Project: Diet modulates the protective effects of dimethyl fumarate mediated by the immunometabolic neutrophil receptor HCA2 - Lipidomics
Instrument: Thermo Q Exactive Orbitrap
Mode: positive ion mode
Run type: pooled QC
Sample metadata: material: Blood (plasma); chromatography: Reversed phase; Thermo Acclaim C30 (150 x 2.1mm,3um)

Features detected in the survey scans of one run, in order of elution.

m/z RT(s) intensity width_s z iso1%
629.548 1010 3.8e5 9 1 43
895.640 1010 3.0e5 14 1 51
990.647 1010 2.2e5 14 1 48
1123.650 1010 2.0e5 14 1 59
1245.606 1010 1.9e5 16 1 55
1031.616 1010 1.9e5 14 1 46
963.628 1010 1.9e5 14 1 50
987.675 1010 1.8e5 14 1 64
1099.604 1010 1.3e5 17 1 58
1194.609 1010 1.2e5 14 - -
1313.596 1010 1.1e5 14 1 82
844.679 1011 4.8e5 25 1 52
818.664 1011 2.5e5 19 1 59
815.638 1011 2.2e5 11 - -
919.687 1011 2.0e5 14 1 54
1058.633 1011 1.5e5 16 1 64
998.757 1012 1.7e5 9 1 75
879.737 1012 1.0e5 14 - -
828.684 1014 6.4e5 19 1 53
933.695 1014 1.2e5 16 - -
794.688 1016 2.0e6 10 1 54
812.699 1016 1.7e6 10 1 57
632.634 1016 8.9e5 10 1 46
850.659 1016 1.9e5 13 - -
902.666 1016 1.8e5 10 1 49
614.624 1016 1.4e5 9 1 55
1038.642 1016 1.3e5 10 1 55
786.639 1018 1.6e5 12 1 52
920.313 1020 2.1e6 9 1 92
865.689 1020 1.0e5 16 1 67
672.628 1021 6.1e5 9 1 45
670.613 1021 4.6e5 9 1 43
650.646 1021 4.2e5 9 1 44
630.619 1021 1.8e5 9 1 52
648.630 1021 9.0e4 11 1 51
675.555 1022 4.7e5 10 1 43
739.586 1022 3.4e5 12 1 51
734.631 1022 2.3e5 12 1 49
894.696 1024 6.8e5 16 1 56
760.647 1025 2.1e5 9 1 43
789.601 1027 7.7e5 10 1 53
784.647 1027 5.4e5 10 1 57
765.603 1027 2.5e5 10 1 59
1000.776 1027 1.7e5 10 1 64
805.578 1027 1.3e5 10 - -
1590.443 1030 1.4e5 8 1 142
646.613 1031 6.8e5 10 1 49
1054.302 1031 4.8e5 9 1 97
624.631 1031 3.9e5 10 1 45
891.706 1031 2.1e5 27 1 54
606.620 1031 1.0e5 10 1 42
684.629 1033 1.5e5 10 1 46
915.708 1037 5.1e5 12 1 58
910.753 1037 2.8e5 12 1 61
785.589 1037 1.6e5 12 - -
485.400 1037 8.5e4 9 1 33
769.613 1039 5.9e5 9 1 53
747.631 1039 4.9e5 9 1 55
477.337 1039 1.1e5 9 1 31
870.698 1040 9.4e5 17 1 54
690.639 1041 1.3e6 11 1 49
668.657 1041 9.4e5 11 1 49
650.647 1041 1.3e5 11 1 50
892.677 1041 1.0e5 17 1 57
600.609 1043 1.3e5 11 1 46
658.613 1045 3.5e6 9 1 44
618.620 1045 1.3e6 9 1 46
636.631 1045 6.2e5 9 1 46
674.586 1045 1.0e5 9 1 52
705.581 1047 9.8e4 11 1 43
765.601 1051 1.1e6 10 1 49
760.645 1051 6.4e5 13 1 53
781.578 1051 1.3e5 8 - -
848.694 1054 2.8e5 9 1 52
851.699 1054 2.4e5 18 - -
648.893 1054 1.2e5 127 - -
829.716 1055 1.4e6 18 1 49
852.702 1055 2.2e5 11 - -
1665.453 1057 3.3e5 10 1 149
727.664 1057 3.1e5 8 - -
1314.137 1057 2.4e5 10 1 105
910.520 1057 2.2e5 8 - -
886.746 1057 2.2e5 11 - -
512.917 1057 2.0e5 191 - -
1046.495 1057 2.0e5 13 - -
858.693 1057 1.8e5 12 - -
905.876 1057 1.2e5 7 - -
1352.013 1057 1.2e5 14 - -
684.204 1057 1.0e5 14 - -
1351.191 1058 3.9e6 8 1 83
712.641 1058 3.8e6 13 1 55
1372.119 1058 1.7e6 9 1 88
725.638 1058 1.6e6 10 - -
757.554 1058 1.5e6 11 - -
919.733 1058 1.3e6 15 1 72
726.633 1058 1.1e6 11 1 45
893.719 1058 9.6e5 15 1 58
879.742 1058 8.4e5 13 1 49
893.528 1058 7.2e5 8 1 58
825.541 1058 6.6e5 8 1 30
961.518 1058 6.1e5 11 1 49
853.727 1058 6.1e5 13 1 68
774.543 1058 5.7e5 10 1 42
747.524 1058 4.1e5 8 1 45
912.765 1058 3.6e5 18 1 54
1029.503 1058 3.5e5 11 1 78
975.533 1058 3.2e5 8 1 43
888.763 1058 3.0e5 15 1 86
698.626 1058 2.8e5 8 - -
1165.477 1058 2.3e5 8 - -
962.757 1058 2.1e5 10 1 80
857.718 1058 2.0e5 17 - -
647.558 1058 1.9e5 14 - -
339.032 1058 1.9e5 8 - -
842.531 1058 1.8e5 8 - -
883.499 1058 1.8e5 10 - -
771.569 1058 1.7e5 10 - -
740.672 1058 1.6e5 11 - -
1097.492 1058 1.5e5 9 - -
339.283 1058 1.5e5 8 - -
789.621 1058 1.3e5 46 - -
844.673 1058 9.5e4 10 - -
597.487 1058 9.5e4 15 - -
914.779 1059 5.3e5 13 1 61
726.662 1059 3.1e5 11 - -
988.772 1059 2.0e5 11 - -
702.864 1059 1.7e5 101 - -
784.867 1059 1.5e5 23 - -
1079.844 1059 1.3e5 13 1 89
951.484 1059 1.3e5 9 - -
689.630 1061 5.7e5 11 - -
1378.209 1061 5.3e5 8 - -
1377.208 1061 3.6e5 7 - -
634.647 1061 3.5e5 10 1 56
444.929 1061 2.6e5 154 - -
495.440 1063 3.5e6 8 1 32
493.424 1063 3.2e6 11 1 35
521.455 1063 2.7e6 8 1 37
994.328 1063 1.4e6 8 1 86
731.557 1063 1.2e6 11 1 45
411.346 1063 9.1e5 8 1 35
1409.182 1063 7.0e5 14 - -
856.714 1063 2.9e5 18 - -
752.649 1063 2.3e5 6 - -
1398.134 1063 2.3e5 8 1 104
906.717 1063 1.9e5 8 1 83
965.805 1063 1.4e5 17 - -
628.373 1065 6.5e5 8 - -
783.572 1065 2.0e5 18 - -
751.653 1065 2.0e5 8 - -
1298.141 1065 2.0e5 15 1 97
911.672 1065 1.2e5 8 - -
1273.130 1066 2.1e5 15 - -
1339.202 1066 1.9e5 6 - -
788.653 1066 1.1e5 12 - -
1328.209 1066 8.9e4 6 - -
1128.315 1068 7.7e5 7 1 113
631.563 1068 3.4e5 16 1 48
549.487 1068 2.2e5 9 1 34
608.633 1068 2.0e5 7 1 52
465.393 1068 1.5e5 12 - -
960.783 1068 1.3e5 7 - -
630.615 1068 1.1e5 7 1 34
620.633 1068 9.0e4 7 - -
1408.179 1069 6.9e5 14 - -
660.626 1069 5.7e5 9 1 43
638.644 1069 4.0e5 9 1 53
1410.185 1069 3.4e5 14 1 39
1434.196 1069 2.9e5 7 1 91
812.676 1069 8.7e4 9 - -
519.441 1071 3.0e6 9 1 39
605.547 1071 5.9e5 11 1 44
764.675 1071 3.3e5 9 1 57
523.472 1071 2.1e5 10 1 34
809.587 1071 1.6e5 11 - -
757.574 1072 1.6e6 9 1 58
1460.211 1072 4.6e5 8 1 105
778.665 1072 1.8e5 9 1 52
777.672 1072 1.3e5 11 - -
791.616 1073 4.4e5 9 1 51
830.698 1073 3.8e5 25 1 55
786.659 1073 2.9e5 9 1 63
547.472 1073 1.7e5 9 1 40
704.653 1077 1.0e5 11 1 51
682.671 1077 9.1e4 11 1 44
1391.239 1078 3.7e5 8 1 97
683.595 1078 1.5e5 10 - -
1738.477 1078 1.0e5 8 1 160
740.614 1078 9.5e4 8 - -
969.695 1078 8.8e4 11 1 61
632.634 1080 4.4e6 9 1 47
650.645 1080 2.1e6 9 1 49
1322.265 1080 5.0e5 7 1 100
614.624 1080 4.5e5 9 1 47
688.601 1080 3.2e5 9 1 38
880.716 1082 2.1e5 20 1 58
735.569 1082 1.3e5 19 - -
601.520 1082 1.0e5 19 1 49
767.617 1083 7.6e5 27 1 51
762.662 1083 6.3e5 17 1 56
